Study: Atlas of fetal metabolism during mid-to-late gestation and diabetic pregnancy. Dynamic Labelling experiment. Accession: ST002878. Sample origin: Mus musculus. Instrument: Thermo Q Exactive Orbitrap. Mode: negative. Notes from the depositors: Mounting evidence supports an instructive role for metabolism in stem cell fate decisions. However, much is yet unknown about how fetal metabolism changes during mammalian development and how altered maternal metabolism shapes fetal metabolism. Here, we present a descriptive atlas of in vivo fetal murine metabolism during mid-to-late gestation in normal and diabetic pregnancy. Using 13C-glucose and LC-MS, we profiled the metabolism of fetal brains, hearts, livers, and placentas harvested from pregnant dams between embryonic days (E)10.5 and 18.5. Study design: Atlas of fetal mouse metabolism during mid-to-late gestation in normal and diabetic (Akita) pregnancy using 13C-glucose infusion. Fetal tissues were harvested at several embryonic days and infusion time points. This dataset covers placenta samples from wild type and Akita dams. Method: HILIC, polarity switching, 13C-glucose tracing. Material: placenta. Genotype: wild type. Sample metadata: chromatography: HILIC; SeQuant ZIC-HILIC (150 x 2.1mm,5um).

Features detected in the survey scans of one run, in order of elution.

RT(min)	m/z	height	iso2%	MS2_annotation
2.13	334.8946	5.7e5	-
2.13	294.9021	4.5e5	-
2.13	440.8581	2.3e5	-
2.19	218.1020	2.4e6	1
2.24	210.0063	4.9e5	-
2.30	148.9993	2.5e5	-
2.42	134.0456	4.3e5	-
2.59	83.0235	2.9e5	-
2.64	204.0651	9.8e5	-
2.64	121.0392	5.1e5	-
2.70	94.9790	1.5e6	-
2.81	125.0340	2.3e5	-
2.87	89.0228	4.7e5	-
2.93	212.0008	4.3e6	4
2.93	103.0385	1.1e6	-
2.98	92.0329	9.7e5	-
2.98	189.0324	3.3e5	5
2.98	160.0598	2.4e5	-
3.04	111.0184	3.8e5	-
3.10	166.0164	2.5e6	5
3.10	130.0493	2.8e5	-
3.15	89.0228	4.2e7	-
3.21	92.0328	2.2e7	-
3.21	196.0269	2.7e5	-
3.21	190.0705	2.2e5	-
3.26	181.0490	1.9e6	-
3.32	111.0183	2.8e6	-
3.37	92.0302	4.8e5	-
3.37	89.0309	2.6e5	-
3.42	134.0455	1.2e6	-
3.42	89.0191	5.1e5	-
3.42	89.0183	3.1e5	-
3.42	89.0142	2.6e5	-
3.42	90.0283	2.3e5	-
3.48	187.0403	8.1e6	12
3.48	190.0504	4.0e6	5	C10H8NO3-
3.48	89.0247	2.3e6	5
3.48	89.0262	1.5e6	85
3.48	89.0256	1.5e6	87
3.48	189.0539	9.4e5	45
3.48	89.0270	6.6e5	-
3.48	90.0172	2.2e5	-
3.54	89.0228	2.2e8	7
3.54	92.0328	6.5e7	1
3.54	90.0261	2.4e7	2
3.54	71.0123	2.2e5	-
3.59	186.0439	1.9e6	83
3.59	89.0199	1.4e6	-
3.59	87.0072	9.1e5	30
3.59	89.0315	2.9e5	-
3.64	90.0261	2.2e7	-
3.64	193.0604	4.2e5	-
3.75	94.9790	1.7e6	-
3.80	164.0700	6.6e6	-
3.80	152.0006	3.5e6	4
3.80	119.0333	5.8e5	-
3.80	112.0500	5.5e5	-
3.86	147.0435	1.1e6	-
3.97	111.0184	7.8e5	-
3.97	217.0815	2.8e5	14
4.02	130.0857	3.0e6	-
4.13	135.0296	2.9e6	-
4.13	157.0115	5.0e5	-
4.19	130.0856	1.8e7	-
4.19	94.9791	1.8e6	-
4.25	128.0338	4.5e6	1
4.25	146.0442	2.2e6	-
4.25	160.0598	4.5e5	3
4.25	190.0495	3.5e5	-
4.25	116.0337	3.4e5	-
4.25	187.0708	2.3e5	-
4.30	124.9899	3.4e6	4
4.30	189.0389	8.9e5	1
4.35	130.0856	2.5e7	-
4.35	193.0702	2.0e6	1
4.35	131.0890	1.7e6	-
4.40	142.0857	4.6e5	-
4.40	101.0228	3.5e5	-
4.46	94.9791	1.8e6	-
4.51	129.0177	4.5e6	1
4.51	191.0181	2.2e6	1
4.51	85.0279	2.6e5	-
4.56	148.0421	7.0e6	4
4.56	319.0750	3.2e5	-
4.56	289.0541	2.7e5	-
4.61	130.0856	1.8e7	-
4.61	116.0700	1.6e7	-
4.61	267.0722	9.3e6	2
4.66	184.0963	9.3e5	-
4.66	202.1069	3.8e5	9
4.66	144.9738	3.2e5	-
4.76	203.0811	9.0e6	1
4.76	178.0705	2.7e6	1
4.76	225.0630	5.9e5	-
4.76	320.1599	3.4e5	-
4.76	196.0270	3.3e5	6
4.76	116.0491	3.0e5	-
4.76	173.0551	2.7e5	-
4.81	169.0966	2.5e6	-
4.81	94.9791	2.0e6	-
4.81	117.0734	9.4e5	-
4.81	152.9941	5.4e5	-
4.87	151.0245	7.1e6	-
4.87	102.0545	4.5e5	-
4.87	175.0708	2.3e5	-
4.92	179.0545	7.8e5	-
4.92	105.0178	5.8e5	-
4.97	94.9791	2.0e6	-
4.97	168.0762	3.2e5	-
5.02	146.0806	4.8e5	-
5.13	300.0380	9.5e5	4
5.13	88.0389	5.9e5	-
5.13	136.0387	4.1e5	31
5.13	154.0493	3.4e5	-
5.13	181.0273	3.4e5	4
5.18	163.0597	2.1e6	1
5.24	204.9118	4.0e5	7
5.24	242.0769	2.5e5	-
5.29	243.0610	1.9e6	1
5.29	153.0290	3.1e5	-
5.35	391.5695	2.2e5	-
5.40	80.9153	8.0e5	-
5.40	78.9174	6.8e5	-
5.40	220.8858	6.4e5	13
5.51	202.0470	4.5e5	-
5.51	139.9829	3.1e5	-
5.57	180.0650	9.6e6	-
5.57	167.0194	9.0e6	2
5.57	218.0210	1.2e6	6
5.57	253.9978	3.5e5	-
5.62	111.0184	4.7e5	-
5.62	287.0508	4.4e5	-
5.68	167.0194	2.9e7	-
5.68	335.0480	5.0e5	-
5.68	168.0168	3.8e5	-
5.68	204.9754	3.6e5	-
5.68	124.0135	2.7e5	-
5.68	224.9781	2.6e5	-
5.73	135.0282	1.7e7	1
5.73	108.9004	2.5e6	-
5.73	110.8974	1.7e6	-
5.73	92.9265	1.6e6	-
5.73	173.0076	1.2e6	-
5.73	279.0515	1.2e6	-
5.73	226.9949	1.1e6	-
5.73	94.9235	1.1e6	-
5.73	210.9998	1.0e6	-
5.73	90.9343	6.9e5	-
5.73	246.0558	4.1e5	-
5.73	228.9920	3.7e5	-
5.73	208.9843	3.5e5	33
5.73	295.0827	3.1e5	-
5.73	75.0072	2.9e5	-
5.73	278.0552	2.8e5	-
5.73	112.8943	2.6e5	-
5.73	149.0438	2.6e5	-
5.73	99.0072	2.5e5	-
5.73	239.0021	2.3e5	-
5.73	196.0634	2.2e5	-
5.78	114.0544	6.9e6	1
5.78	145.0126	2.2e6	-
5.78	245.0418	1.7e6	-
5.78	282.0831	1.1e6	2
5.78	179.0545	4.0e5	-
5.89	138.9399	8.9e5	-
5.89	151.0595	5.7e5	-
5.89	204.9117	3.6e5	-
5.89	156.9504	2.2e5	-
5.94	101.0228	3.6e6	-
5.94	220.8858	2.2e6	-
5.94	94.9791	2.0e6	-
5.94	276.8524	5.1e5	-
5.94	358.7976	3.2e5	-
5.94	374.7714	2.9e5	-
5.94	182.9297	2.3e5	-
5.99	173.0916	2.9e6	-
5.99	141.0653	4.1e5	-
6.05	169.0966	7.0e5	-
6.05	360.8730	2.9e5	-
6.09	141.0153	5.0e5	-
6.09	102.0544	4.6e5	-
6.09	225.0365	3.4e5	-
6.09	195.0588	3.2e5	-
6.09	260.9172	2.9e5	-
6.09	338.8909	2.8e5	-
6.09	278.9278	2.5e5	-
6.14	195.0494	5.2e7	1
6.14	101.0228	1.4e7	1
6.14	308.0973	1.0e7	2
6.14	222.0969	4.1e6	-
6.14	160.9478	3.4e6	7
6.14	156.9892	2.8e6	6
6.14	200.9791	2.6e6	7
6.14	262.1283	2.0e6	-
6.14	241.0106	1.8e6	7
6.14	180.0052	1.1e6	9
6.14	276.8911	1.1e6	20
6.14	73.0280	1.1e6	-
6.14	177.0389	9.6e5	-
6.14	346.0527	8.6e5	-
